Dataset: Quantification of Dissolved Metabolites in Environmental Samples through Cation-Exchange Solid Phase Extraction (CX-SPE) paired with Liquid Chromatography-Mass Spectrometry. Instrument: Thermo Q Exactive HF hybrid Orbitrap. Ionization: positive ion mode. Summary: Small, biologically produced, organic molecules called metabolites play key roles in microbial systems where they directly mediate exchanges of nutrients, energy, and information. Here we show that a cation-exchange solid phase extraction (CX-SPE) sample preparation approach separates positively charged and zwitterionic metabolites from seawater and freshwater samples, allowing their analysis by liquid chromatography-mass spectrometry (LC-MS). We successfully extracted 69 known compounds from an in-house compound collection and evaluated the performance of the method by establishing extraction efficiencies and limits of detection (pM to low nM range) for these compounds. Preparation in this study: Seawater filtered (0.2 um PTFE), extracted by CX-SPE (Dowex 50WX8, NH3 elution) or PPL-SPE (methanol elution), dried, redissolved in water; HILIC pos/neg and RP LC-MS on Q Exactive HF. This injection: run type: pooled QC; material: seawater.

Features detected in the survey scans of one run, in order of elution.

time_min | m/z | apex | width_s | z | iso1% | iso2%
2.56 | 112.095 | 2.8e4 | 9 | - | - | -
2.56 | 89.080 | 2.6e4 | 18 | - | - | -
2.56 | 114.067 | 1.9e4 | 6 | - | - | -
2.57 | 157.134 | 3.3e4 | 225 | - | - | -
2.57 | 183.113 | 2.3e4 | 15 | - | - | -
2.57 | 364.212 | 1.7e4 | 4 | - | - | -
2.59 | 211.932 | 2.3e4 | 9 | - | - | -
2.59 | 540.535 | 2.3e4 | 31 | - | - | -
2.59 | 229.199 | 2.0e4 | 10 | - | - | -
2.59 | 308.197 | 2.0e4 | 16 | - | - | -
2.59 | 313.144 | 1.9e4 | 8 | - | - | -
2.59 | 121.076 | 1.9e4 | 12 | - | - | -
2.60 | 107.071 | 2.2e4 | 20 | - | - | -
2.62 | 89.072 | 7.4e4 | 22 | - | - | -
2.62 | 144.928 | 2.9e4 | 49 | - | - | -
2.62 | 251.055 | 2.4e4 | 20 | - | - | -
2.62 | 393.291 | 2.2e4 | 13 | - | - | -
2.62 | 100.087 | 2.1e4 | 12 | - | - | -
2.62 | 273.148 | 2.0e4 | 7 | - | - | -
2.62 | 209.129 | 1.6e4 | 7 | - | - | -
2.63 | 533.443 | 2.6e4 | 27 | - | - | -
2.63 | 113.060 | 2.4e4 | 50 | - | - | -
2.63 | 253.192 | 2.2e4 | 27 | - | - | -
2.63 | 175.098 | 2.1e4 | 14 | - | - | -
2.65 | 158.081 | 2.7e4 | 13 | - | - | -
2.65 | 143.154 | 2.7e4 | 150 | - | - | -
2.65 | 94.053 | 2.1e4 | 7 | - | - | -
2.66 | 398.125 | 2.9e4 | 32 | - | - | -
2.66 | 211.108 | 1.8e4 | 8 | - | - | -
2.66 | 317.171 | 1.8e4 | 14 | - | - | -
2.66 | 294.134 | 1.7e4 | 9 | - | - | -
2.68 | 383.134 | 2.8e4 | 40 | - | - | -
2.68 | 156.991 | 2.6e4 | 30 | - | - | -
2.68 | 261.160 | 1.9e4 | 13 | - | - | -
2.68 | 67.030 | 1.8e4 | 10 | - | - | -
2.68 | 88.022 | 1.8e4 | 9 | - | - | -
2.68 | 127.062 | 1.6e4 | 7 | - | - | -
2.70 | 114.111 | 2.9e4 | 142 | - | - | -
2.70 | 512.504 | 2.3e4 | 29 | - | - | -
2.70 | 423.157 | 2.0e4 | 14 | - | - | -
2.70 | 318.301 | 1.8e4 | 13 | - | - | -
2.70 | 422.202 | 1.6e4 | 12 | - | - | -
2.71 | 236.082 | 3.2e4 | 30 | - | - | -
2.71 | 127.050 | 2.8e4 | 15 | - | - | -
2.71 | 358.163 | 2.6e4 | 29 | - | - | -
2.71 | 123.081 | 2.5e4 | 106 | - | - | -
2.71 | 151.033 | 1.7e4 | 14 | - | - | -
2.71 | 240.233 | 1.6e4 | 12 | - | - | -
2.71 | 533.351 | 1.5e4 | 6 | - | - | -
2.71 | 352.322 | 1.5e4 | 5 | - | - | -
2.71 | 156.139 | 1.5e4 | 7 | - | - | -
2.73 | 105.045 | 1.1e5 | 7 | - | - | -
2.73 | 146.060 | 8.3e4 | 21 | - | - | -
2.73 | 314.018 | 1.8e4 | 8 | - | - | -
2.73 | 180.109 | 1.7e4 | 13 | - | - | -
2.73 | 462.261 | 1.4e4 | 8 | - | - | -
2.74 | 328.202 | 2.1e4 | 6 | - | - | -
2.74 | 390.239 | 1.7e4 | 9 | - | - | -
2.76 | 198.113 | 2.5e4 | 13 | - | - | -
2.76 | 132.056 | 2.4e4 | 23 | - | - | -
2.76 | 232.137 | 1.4e4 | 7 | - | - | -
2.77 | 95.050 | 2.1e4 | 8 | - | - | -
2.77 | 89.080 | 2.0e4 | 10 | - | - | -
2.77 | 172.097 | 1.7e4 | 10 | - | - | -
2.77 | 148.112 | 1.7e4 | 18 | - | - | -
2.79 | 118.069 | 2.2e4 | 20 | - | - | -
2.79 | 297.192 | 1.8e4 | 15 | - | - | -
2.81 | 369.135 | 2.5e4 | 9 | - | - | -
2.81 | 294.952 | 2.4e4 | 29 | - | - | -
2.81 | 112.062 | 1.9e4 | 11 | - | - | -
2.81 | 141.066 | 1.8e4 | 18 | - | - | -
2.81 | 106.066 | 1.7e4 | 12 | - | - | -
2.82 | 194.997 | 2.9e4 | 97 | - | - | -
2.82 | 227.184 | 1.9e4 | 7 | - | - | -
2.84 | 140.126 | 2.4e4 | 16 | - | - | -
2.85 | 167.045 | 2.5e4 | 87 | - | - | -
2.85 | 84.045 | 2.4e4 | 5 | - | - | -
2.85 | 78.956 | 2.0e4 | 14 | - | - | -
2.87 | 403.026 | 2.4e4 | 11 | - | - | -
2.88 | 151.012 | 9.9e4 | 13 | - | - | -
2.88 | 189.020 | 8.1e4 | 9 | - | - | -
2.88 | 339.921 | 3.6e4 | 14 | - | - | -
2.88 | 221.898 | 3.5e4 | 7 | - | - | -
2.88 | 241.133 | 2.2e4 | 27 | - | - | -
2.88 | 411.261 | 2.1e4 | 29 | - | - | -
2.90 | 399.972 | 1.1e5 | 17 | - | - | -
2.90 | 458.025 | 1.0e5 | 17 | - | - | -
2.90 | 254.938 | 9.6e4 | 9 | - | - | -
2.90 | 416.021 | 9.5e4 | 17 | - | - | -
2.90 | 398.994 | 9.0e4 | 15 | - | - | -
2.90 | 147.055 | 8.9e4 | 39 | - | - | -
2.90 | 324.846 | 8.3e4 | 7 | - | - | -
2.90 | 502.921 | 8.2e4 | 7 | - | - | -
2.90 | 500.923 | 8.2e4 | 8 | - | - | -
2.90 | 103.956 | 7.2e4 | 13 | - | - | -
2.90 | 341.873 | 6.0e4 | 7 | - | - | -
2.90 | 418.019 | 5.6e4 | 13 | - | - | -
2.90 | 237.947 | 5.4e4 | 7 | - | - | -
2.90 | 400.992 | 5.0e4 | 12 | - | - | -
2.90 | 326.844 | 4.0e4 | 6 | - | - | -
2.90 | 105.954 | 3.8e4 | 9 | - | - | -
2.90 | 464.993 | 3.6e4 | 12 | - | - | -
2.90 | 466.991 | 3.6e4 | 11 | - | - | -
2.90 | 258.157 | 3.4e4 | 30 | - | - | -
2.90 | 232.062 | 3.1e4 | 54 | - | - | -
2.90 | 219.899 | 2.9e4 | 5 | - | - | -
2.90 | 427.026 | 2.8e4 | 8 | - | - | -
2.90 | 343.871 | 2.8e4 | 6 | - | - | -
2.90 | 192.889 | 2.8e4 | 6 | - | - | -
2.90 | 519.947 | 2.8e4 | 6 | - | - | -
2.90 | 371.327 | 2.0e4 | 17 | - | - | -
2.90 | 493.327 | 1.6e4 | 10 | - | - | -
2.91 | 372.961 | 1.0e5 | 13 | - | - | -
2.91 | 384.979 | 8.2e4 | 12 | - | - | -
2.91 | 181.034 | 8.1e4 | 12 | - | - | -
2.91 | 322.848 | 7.5e4 | 6 | - | - | -
2.91 | 267.968 | 7.0e4 | 7 | - | - | -
2.91 | 269.966 | 6.8e4 | 7 | - | - | -
2.91 | 443.032 | 6.6e4 | 15 | - | - | -
2.91 | 191.018 | 4.6e4 | 11 | - | - | -
2.91 | 339.875 | 4.5e4 | 7 | - | - | -
2.91 | 678.997 | 3.9e4 | 15 | - | - | -
2.91 | 442.869 | 3.9e4 | 8 | - | - | -
2.91 | 359.966 | 3.9e4 | 15 | - | - | -
2.91 | 444.867 | 3.7e4 | 8 | - | - | -
2.91 | 398.265 | 3.6e4 | 243 | - | - | -
2.91 | 386.977 | 3.5e4 | 17 | - | - | -
2.91 | 445.030 | 3.3e4 | 15 | - | - | -
2.91 | 279.951 | 3.3e4 | 7 | - | - | -
2.91 | 152.949 | 3.2e4 | 12 | - | - | -
2.91 | 206.046 | 2.6e4 | 5 | - | - | -
2.91 | 366.211 | 2.5e4 | 38 | - | - | -
2.91 | 121.967 | 2.5e4 | 11 | - | - | -
2.91 | 145.979 | 2.2e4 | 8 | - | - | -
2.91 | 141.984 | 2.1e4 | 7 | - | - | -
2.91 | 395.237 | 2.0e4 | 10 | - | - | -
2.91 | 130.967 | 2.0e4 | 7 | - | - | -
2.93 | 185.945 | 9.7e4 | 8 | - | - | -
2.93 | 397.032 | 7.9e4 | 9 | - | - | -
2.93 | 357.968 | 7.0e4 | 12 | - | - | -
2.93 | 245.091 | 6.4e4 | 7 | - | - | -
2.93 | 180.989 | 6.3e4 | 7 | - | - | -
2.93 | 239.945 | 4.3e4 | 8 | - | - | -
2.93 | 155.087 | 3.7e4 | 20 | - | - | -
2.93 | 254.160 | 3.0e4 | 27 | - | - | -
2.93 | 315.044 | 3.0e4 | 14 | - | - | -
2.93 | 207.926 | 2.6e4 | 8 | - | - | -
2.93 | 260.083 | 2.4e4 | 6 | - | - | -
2.93 | 371.229 | 2.4e4 | 67 | - | - | -
2.93 | 214.984 | 1.8e4 | 7 | - | - | -
2.95 | 232.096 | 5.5e4 | 8 | - | - | -
2.95 | 608.121 | 4.7e4 | 11 | - | - | -
2.95 | 176.034 | 3.8e4 | 6 | - | - | -
2.95 | 229.199 | 2.9e4 | 45 | - | - | -
2.95 | 414.991 | 2.7e4 | 12 | - | - | -
2.95 | 444.052 | 2.7e4 | 8 | - | - | -
2.95 | 209.102 | 2.6e4 | 24 | - | - | -
2.95 | 157.170 | 2.4e4 | 7 | - | - | -
2.95 | 337.184 | 2.3e4 | 24 | - | - | -
2.95 | 216.124 | 1.9e4 | 13 | - | - | -
2.95 | 286.202 | 1.9e4 | 6 | - | - | -
2.95 | 286.185 | 1.7e4 | 9 | - | - | -
2.96 | 586.139 | 4.6e4 | 9 | - | - | -
2.96 | 120.081 | 2.6e4 | 77 | - | - | -
2.96 | 217.107 | 2.1e4 | 36 | - | - | -
2.96 | 227.296 | 1.9e4 | 5 | - | - | -
2.96 | 259.149 | 1.9e4 | 21 | - | - | -
2.96 | 180.113 | 1.8e4 | 12 | - | - | -
2.96 | 156.991 | 1.8e4 | 10 | - | - | -
2.98 | 294.952 | 3.0e4 | 29 | - | - | -
2.98 | 399.347 | 2.9e4 | 66 | - | - | -
2.98 | 461.274 | 2.9e4 | 102 | - | - | -
2.98 | 273.254 | 2.1e4 | 10 | - | - | -
2.98 | 100.087 | 2.1e4 | 14 | - | - | -
2.98 | 118.069 | 1.8e4 | 15 | - | - | -
2.99 | 407.051 | 2.8e4 | 168 | - | - | -
2.99 | 299.161 | 2.7e4 | 73 | - | - | -
2.99 | 103.095 | 2.0e4 | 6 | - | - | -
3.01 | 210.059 | 2.4e4 | 29 | - | - | -
3.01 | 281.150 | 2.3e4 | 8 | - | - | -
3.01 | 207.124 | 2.2e4 | 36 | - | - | -
3.01 | 390.239 | 2.2e4 | 14 | - | - | -
3.01 | 226.211 | 2.1e4 | 9 | - | - | -
3.02 | 97.065 | 3.1e4 | 36 | - | - | -
3.02 | 475.297 | 2.5e4 | 50 | - | - | -
3.02 | 220.134 | 2.5e4 | 36 | - | - | -
3.02 | 208.170 | 2.5e4 | 23 | - | - | -
3.02 | 153.066 | 2.0e4 | 7 | - | - | -
3.02 | 151.033 | 1.8e4 | 7 | - | - | -
3.02 | 314.180 | 1.7e4 | 11 | - | - | -
3.04 | 506.206 | 2.5e4 | 24 | - | - | -
3.05 | 449.265 | 2.7e4 | 66 | - | - | -
3.05 | 73.085 | 2.6e4 | 49 | - | - | -
3.07 | 112.095 | 2.9e4 | 59 | - | - | -
3.07 | 78.956 | 2.2e4 | 69 | - | - | -
3.09 | 127.051 | 2.4e4 | 14 | - | - | -
3.10 | 474.145 | 2.2e4 | 8 | - | - | -
3.10 | 286.185 | 1.7e4 | 8 | - | - | -
3.10 | 182.191 | 1.7e4 | 8 | - | - | -
3.13 | 175.039 | 4.2e4 | 13 | - | - | -
